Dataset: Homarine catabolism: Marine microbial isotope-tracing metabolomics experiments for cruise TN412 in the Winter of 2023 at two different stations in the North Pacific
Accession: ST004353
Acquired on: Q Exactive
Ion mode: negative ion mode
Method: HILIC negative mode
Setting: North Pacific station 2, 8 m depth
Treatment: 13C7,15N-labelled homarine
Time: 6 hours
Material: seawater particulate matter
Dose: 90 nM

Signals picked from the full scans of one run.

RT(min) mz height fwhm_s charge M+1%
20.61 274.909 4.1e4 7 - -
20.62 199.073 5.5e4 14 - -
20.64 61.017 3.4e5 8 - -
20.64 178.073 4.8e4 10 - -
20.65 148.062 6.2e4 34 - -
20.65 141.066 5.6e4 40 - -
20.65 128.034 5.0e4 30 - -
20.65 226.073 4.7e4 14 - -
20.67 133.051 4.6e5 106 - -
20.67 108.019 3.9e5 53 - -
20.67 125.035 3.1e5 60 - -
20.67 161.083 1.0e5 23 - -
20.67 153.030 6.6e4 42 - -
20.67 139.062 4.9e4 20 - -
20.67 229.084 4.6e4 46 - -
20.67 190.918 4.3e4 63 - -
20.68 119.048 5.1e4 13 - -
20.68 92.026 4.6e4 7 - -
20.68 181.073 4.5e4 18 - -
20.68 112.003 4.1e4 10 - -
20.70 61.001 2.9e5 7 - -
20.70 78.918 5.6e4 85 - -
20.71 61.036 6.7e4 20 - -
20.73 66.017 5.1e4 21 - -
20.78 186.933 4.4e4 8 - -
20.79 286.889 4.5e4 22 - -
20.81 164.065 6.8e4 37 - -
20.81 180.077 6.5e4 48 - -
20.81 134.054 5.1e4 7 - -
20.81 242.105 4.2e4 7 - -
20.82 119.024 2.7e5 21 - -
20.82 89.013 2.6e5 6 - -
20.82 172.062 2.4e5 12 - -
20.82 146.071 1.8e5 19 - -
20.82 201.078 1.6e5 5 - -
20.82 174.067 1.5e5 14 - -
20.82 158.046 1.5e5 4 - -
20.82 117.020 1.3e5 28 - -
20.82 117.045 1.0e5 5 - -
20.82 164.082 9.9e4 23 - -
20.82 176.082 9.7e4 12 - -
20.82 162.030 9.4e4 5 - -
20.82 94.040 9.3e4 9 - -
20.82 204.089 8.9e4 7 - -
20.82 158.072 8.8e4 20 - -
20.82 210.078 8.7e4 35 - -
20.82 107.037 8.7e4 71 - -
20.82 143.035 7.3e4 6 - -
20.82 147.056 7.1e4 8 - -
20.82 119.048 6.9e4 9 - -
20.82 185.046 6.5e4 11 - -
20.82 207.088 6.3e4 22 - -
20.82 237.089 5.6e4 26 - -
20.82 218.068 5.5e4 36 - -
20.82 239.105 5.4e4 7 - -
20.82 211.074 5.3e4 34 - -
20.82 112.003 4.7e4 8 - -
20.82 314.881 4.7e4 37 - -
20.82 164.057 4.2e4 38 - -
20.82 158.054 4.1e4 22 - -
20.84 121.040 3.6e5 50 - -
20.84 99.019 2.7e5 79 - -
20.84 160.062 1.0e5 11 - -
20.84 119.035 7.9e4 24 - -
20.84 148.062 6.6e4 14 - -
20.84 226.073 6.2e4 7 - -
20.84 182.056 5.7e4 25 - -
20.84 162.959 5.6e4 35 - -
20.84 170.047 5.5e4 22 - -
20.84 190.918 5.2e4 6 - -
20.84 255.100 5.1e4 46 - -
20.84 61.005 5.0e4 8 - -
20.84 96.032 4.9e4 8 - -
20.84 124.014 4.5e4 34 - -
20.86 80.964 4.2e5 154 - -
20.86 87.044 2.5e5 271 - -
20.86 126.030 9.6e4 43 - -
20.86 245.914 6.3e4 8 - -
20.86 84.021 4.8e4 5 - -
20.86 137.071 4.2e4 36 - -
20.87 210.059 9.7e4 21 - -
20.87 118.941 4.2e4 8 - -
20.89 192.077 6.5e4 10 - -
20.89 68.024 5.3e4 8 - -
20.89 155.045 5.2e4 17 - -
20.89 206.068 4.9e4 10 - -
20.89 121.003 4.9e4 9 - -
20.89 127.014 4.6e4 44 - -
20.89 215.069 4.3e4 54 - -
20.89 80.024 4.3e4 14 - -
20.89 144.019 4.1e4 22 - -
20.89 249.970 4.1e4 38 - -
20.90 135.019 7.5e4 43 - -
20.90 236.915 6.8e4 84 - -
20.92 244.904 6.1e4 36 - -
20.92 156.041 5.9e4 15 - -
20.92 112.051 5.4e4 37 - -
20.92 125.071 5.1e4 72 - -
20.93 220.084 4.9e4 30 - -
20.95 111.936 5.3e4 50 - -
20.95 218.068 4.5e4 10 - -
20.96 61.036 6.3e4 26 - -
20.96 168.077 4.9e4 58 - -
20.96 174.042 4.7e4 7 - -
20.96 189.041 4.5e4 17 - -
20.99 61.027 6.9e4 21 - -
20.99 103.029 4.8e4 8 - -
20.99 153.066 4.2e4 9 - -
21.04 240.089 4.5e4 8 - -
21.07 286.889 6.6e4 31 - -
21.07 242.105 5.3e4 6 - -
21.07 174.940 5.0e4 47 - -
21.09 150.959 4.5e4 69 - -
21.09 211.912 4.2e4 20 - -
21.09 212.132 4.2e4 53 - -
21.10 61.027 6.3e4 33 - -
21.13 92.025 4.3e5 6 - -
21.13 220.916 4.6e4 18 - -
21.17 105.045 4.5e5 5 - -
21.17 207.088 4.5e4 8 - -
21.17 181.073 4.5e4 11 - -
21.18 174.974 4.4e4 13 - -
21.21 98.966 4.4e4 55 - -
21.23 76.990 2.2e5 114 - -
21.24 214.933 8.0e4 68 - -
21.24 256.891 5.8e4 148 - -
21.26 256.947 4.1e4 20 - -
21.27 141.030 7.0e4 12 - -
21.27 151.070 5.1e4 14 - -
21.27 144.019 4.6e4 7 - -
21.27 93.019 4.4e4 25 - -
21.27 255.100 4.2e4 7 - -
21.29 314.881 4.5e4 16 - -
21.29 112.998 4.2e4 12 - -
21.31 153.066 5.0e4 42 - -
21.38 61.998 1.2e5 199 - -
21.38 190.918 5.2e4 12 - -
21.38 226.876 4.1e4 7 - -
21.42 111.019 2.7e5 94 - -
21.42 61.036 5.9e4 9 - -
21.42 136.014 4.9e4 9 - -
21.42 127.014 4.6e4 38 - -
21.43 186.933 4.2e4 44 - -
21.43 346.877 4.2e4 21 - -
21.45 61.017 4.6e5 6 - -
21.45 262.907 4.3e4 7 - -
21.46 86.024 4.6e5 92 - -
21.46 229.084 7.2e4 7 - -
21.46 211.912 7.0e4 6 - -
21.46 314.881 5.2e4 21 - -
21.46 212.236 4.6e4 4 - -
21.48 171.138 4.3e4 26 - -
21.52 108.032 4.4e4 29 - -
21.54 61.001 3.1e5 5 - -
21.54 61.004 5.2e4 5 - -
21.54 164.939 5.1e4 23 - -
21.56 107.060 4.2e4 15 - -
21.57 211.073 6.0e4 27 - -
21.57 231.089 4.1e4 10 - -
21.59 121.003 4.9e4 8 - -
21.59 218.105 4.5e4 21 - -
21.59 215.009 4.4e4 56 - -
21.60 92.025 4.5e5 9 - -
21.65 61.017 4.1e5 5 - -
21.65 61.002 1.1e5 5 - -
21.65 66.017 6.0e4 27 - -
21.65 111.936 5.2e4 25 - -
21.65 188.093 5.0e4 7 - -
21.67 93.019 4.6e4 24 - -
21.68 69.016 5.1e4 17 - -
21.70 61.017 2.8e5 5 - -
21.73 61.027 7.7e4 17 - -
21.73 119.043 4.1e4 16 - -
21.74 131.043 4.2e4 9 - -
21.74 141.965 4.1e4 14 - -
21.76 84.044 8.5e4 22 - -
21.76 230.068 6.0e4 30 - -
21.76 192.077 5.9e4 34 - -
21.76 146.046 5.5e4 13 - -
21.76 125.054 5.4e4 16 - -
21.76 237.089 4.7e4 22 - -
21.79 188.094 7.0e4 15 - -
21.79 61.036 6.5e4 26 - -
21.81 124.014 5.3e4 32 - -
21.81 242.105 4.5e4 28 - -
21.82 162.959 5.2e4 49 - -
21.82 236.915 5.2e4 14 - -
21.82 178.073 4.8e4 62 - -
21.84 69.008 4.0e5 33 - -
21.84 186.078 2.6e5 80 - -
21.84 89.013 2.5e5 32 - -
21.84 96.056 1.9e5 80 - -
21.84 134.071 1.7e5 71 - -
21.84 117.020 1.5e5 20 - -
21.84 76.003 1.4e5 49 - -
21.84 126.030 1.4e5 12 - -
21.84 79.029 1.4e5 22 - -
21.84 158.046 1.2e5 13 - -
21.84 161.083 1.1e5 17 - -
21.84 183.067 1.1e5 11 - -
21.84 185.083 1.1e5 13 - -
21.84 126.019 7.6e4 9 - -
21.84 143.045 6.9e4 18 - -
21.84 156.041 5.9e4 42 - -
21.84 102.019 5.9e4 31 - -
21.84 286.889 5.6e4 19 - -
21.84 66.017 5.6e4 19 - -
21.84 96.032 5.5e4 22 - -
21.84 123.067 4.9e4 22 - -
21.84 93.020 4.7e4 10 - -
21.84 127.014 4.5e4 13 - -
21.84 122.054 4.5e4 29 - -
21.85 73.016 3.0e5 15 - -
21.85 200.094 9.2e4 65 - -
21.85 119.048 7.0e4 13 - -
21.85 226.073 6.7e4 25 - -
21.85 122.024 6.2e4 28 - -
21.85 139.062 5.3e4 56 - -
21.85 244.084 5.2e4 25 - -
21.85 166.957 4.6e4 10 - -
21.85 218.105 4.4e4 7 - -
21.85 149.083 4.2e4 9 - -
21.87 186.933 4.2e4 7 - -
21.87 249.970 4.1e4 19 - -
21.93 170.047 6.1e4 42 - -
21.93 215.094 6.0e4 10 - -
21.93 199.170 4.6e4 9 - -
21.93 139.014 4.2e4 11 - -
21.93 314.882 4.1e4 10 - -
21.95 182.047 4.4e4 23 - -
21.95 223.073 4.1e4 18 - -
21.98 174.940 4.6e4 23 - -
21.98 145.040 4.2e4 16 - -
22.06 119.024 3.2e5 55 - -
22.06 108.056 1.8e5 72 - -
22.06 214.081 1.6e5 97 - -
22.06 216.089 1.5e5 65 - -
22.06 119.060 1.3e5 6 - -
22.06 107.037 9.5e4 7 - -
22.06 176.082 9.5e4 7 - -
22.06 61.027 8.2e4 52 - -
22.06 119.035 7.2e4 11 - -
22.06 164.057 6.3e4 29 - -
22.06 124.039 5.3e4 45 - -
22.06 211.917 4.5e4 15 - -
22.06 170.056 4.5e4 7 - -
22.06 131.060 4.4e4 30 - -
22.07 61.017 4.0e5 12 - -
22.07 162.067 3.9e5 72 - -
22.07 146.071 2.3e5 50 - -
22.07 202.073 2.1e5 71 - -
22.07 201.078 1.5e5 42 - -
22.07 147.030 1.4e5 61 - -
22.07 142.040 1.3e5 16 - -
22.07 246.930 7.8e4 13 - -
22.07 230.105 7.4e4 15 - -
22.07 241.084 5.9e4 31 - -
22.07 78.918 5.8e4 48 - -
22.07 186.933 4.6e4 6 - -
22.09 61.017 3.5e5 6 - -
22.09 108.039 1.3e5 72 - -
22.09 229.084 7.3e4 64 - -
22.09 144.019 5.2e4 45 - -
22.09 180.041 5.2e4 29 - -
22.09 103.029 5.2e4 48 - -
22.12 76.990 2.0e5 23 - -
22.12 253.903 7.2e4 14 - -
22.12 160.070 4.9e4 14 - -
22.12 149.962 4.4e4 29 - -
22.13 61.001 4.1e5 49 - -
22.13 244.084 5.7e4 7 - -
22.13 240.089 5.6e4 43 - -
22.13 236.915 5.5e4 10 - -
22.13 150.959 5.2e4 9 - -
22.13 126.066 5.1e4 15 - -
22.13 92.026 4.8e4 18 - -
22.15 61.036 7.8e4 46 - -
22.15 245.914 7.4e4 9 - -
22.16 174.078 1.1e5 30 - -
22.16 142.962 4.8e4 13 - -
22.18 155.036 8.2e4 23 - -
22.18 171.138 5.0e4 18 - -
22.21 176.057 9.3e4 21 - -
22.21 61.005 5.5e4 22 - -
22.21 131.043 5.0e4 28 - -
22.21 84.021 4.5e4 8 - -
22.23 228.089 1.2e5 35 - -
22.23 162.078 9.1e4 15 - -
22.23 220.084 7.8e4 56 - -
22.23 112.003 7.7e4 21 - -
22.23 158.054 5.2e4 22 - -
22.23 206.068 5.2e4 33 - -
22.24 159.067 4.4e5 71 - -
22.24 147.067 3.6e5 72 - -
22.24 198.078 1.8e5 89 - -
22.24 173.083 1.7e5 42 - -
22.24 164.082 1.1e5 39 - -
22.24 178.073 6.1e4 42 - -
22.24 134.054 4.8e4 28 - -
22.26 111.019 3.6e5 35 - -
22.26 67.029 3.0e5 70 - -
22.26 190.073 2.2e5 34 - -
22.26 110.043 2.0e5 25 - -
22.26 160.062 1.6e5 28 - -
22.26 184.062 1.5e5 36 - -
22.26 169.051 9.9e4 18 - -
22.26 96.032 7.2e4 10 - -
22.26 215.094 7.0e4 8 - -
22.26 199.073 6.9e4 33 - -
22.26 146.046 6.6e4 38 - -
22.26 192.077 6.2e4 32 - -
22.26 186.067 6.0e4 30 - -
22.26 211.073 5.7e4 41 - -
22.26 137.071 5.7e4 42 - -
22.26 234.100 5.5e4 10 - -
22.26 80.000 4.9e4 21 - -
22.26 207.052 4.6e4 8 - -
22.26 188.083 4.6e4 6 - -
22.26 163.070 4.2e4 14 - -
22.27 80.024 6.3e4 9 - -
22.27 265.910 6.2e4 20 - -
22.27 286.889 5.6e4 37 - -
22.27 112.998 5.5e4 17 - -
22.27 162.959 5.4e4 18 - -
22.27 215.010 5.1e4 7 - -
22.32 157.051 4.6e5 78 - -
22.32 107.037 1.1e5 9 - -
22.32 164.065 7.9e4 21 - -
22.32 109.003 6.8e4 47 - -
22.35 151.070 4.9e4 22 - -
22.35 245.914 4.6e4 9 - -
22.35 346.877 4.5e4 7 - -
22.37 214.081 1.3e5 57 - -
22.37 135.067 1.2e5 29 - -
22.37 184.937 1.2e5 46 - -
22.37 255.100 6.0e4 56 - -
22.38 110.035 3.8e5 6 - -
22.40 135.944 4.5e5 160 - -
22.40 244.904 6.9e4 11 - -
22.40 61.037 4.7e4 21 - -
22.40 201.089 4.5e4 10 - -
22.43 191.093 1.1e5 51 - -
22.43 225.089 8.2e4 58 - -
22.43 111.936 5.5e4 22 - -
22.43 132.039 5.2e4 50 - -
22.43 139.014 5.1e4 14 - -
22.43 215.057 4.3e4 9 - -
22.44 61.017 4.8e5 6 - -
22.44 171.067 3.9e5 81 - -
22.44 138.066 3.6e5 45 - -
22.44 177.078 2.5e5 72 - -
22.44 98.035 2.1e5 33 - -
22.44 104.024 1.7e5 30 - -
22.44 154.061 1.5e5 15 - -
22.44 149.054 9.7e4 45 - -
22.44 93.045 8.7e4 32 - -
22.44 185.046 7.0e4 20 - -
22.44 198.956 6.0e4 43 - -
22.44 188.094 5.8e4 30 - -
22.44 244.084 5.7e4 15 - -
22.44 176.065 5.6e4 69 - -
22.46 135.055 2.2e5 50 - -
22.46 133.059 1.5e5 63 - -
22.46 165.077 1.3e5 35 - -
22.46 199.062 8.7e4 34 - -
22.46 196.062 7.4e4 21 - -
22.46 96.911 4.3e4 7 - -
22.46 234.100 4.3e4 11 - -
22.46 126.066 4.3e4 16 - -
22.48 159.030 9.9e4 39 - -
22.48 109.941 9.7e4 30 - -
22.48 139.062 5.8e4 48 - -
22.48 230.068 5.4e4 19 - -
22.49 61.004 5.6e4 6 - -
22.51 265.910 6.6e4 25 - -
22.51 123.067 5.5e4 19 - -
22.51 215.069 4.4e4 37 - -
22.52 61.001 3.8e5 53 - -
22.52 133.040 2.7e5 69 - -
22.52 144.056 2.3e5 68 - -
22.52 137.940 1.8e5 44 - -
22.52 165.041 1.1e5 12 - -
22.52 156.056 1.0e5 73 - -
22.52 148.062 8.4e4 64 - -
22.52 106.016 5.7e4 7 - -
22.52 124.014 5.5e4 31 - -
22.52 163.051 5.2e4 29 - -
22.52 171.138 5.1e4 32 - -
22.52 149.071 5.0e4 26 - -
22.52 142.061 4.8e4 19 - -
22.52 124.003 4.7e4 23 - -
22.52 223.073 4.4e4 10 - -
22.52 212.133 4.1e4 22 - -
22.54 256.911 7.9e4 19 - -
22.54 98.966 7.1e4 58 - -
22.54 237.089 4.2e4 16 - -
22.54 124.059 4.1e4 34 - -
22.55 243.100 7.3e4 42 - -
22.55 121.059 7.2e4 19 - -
22.55 174.041 5.0e4 11 - -
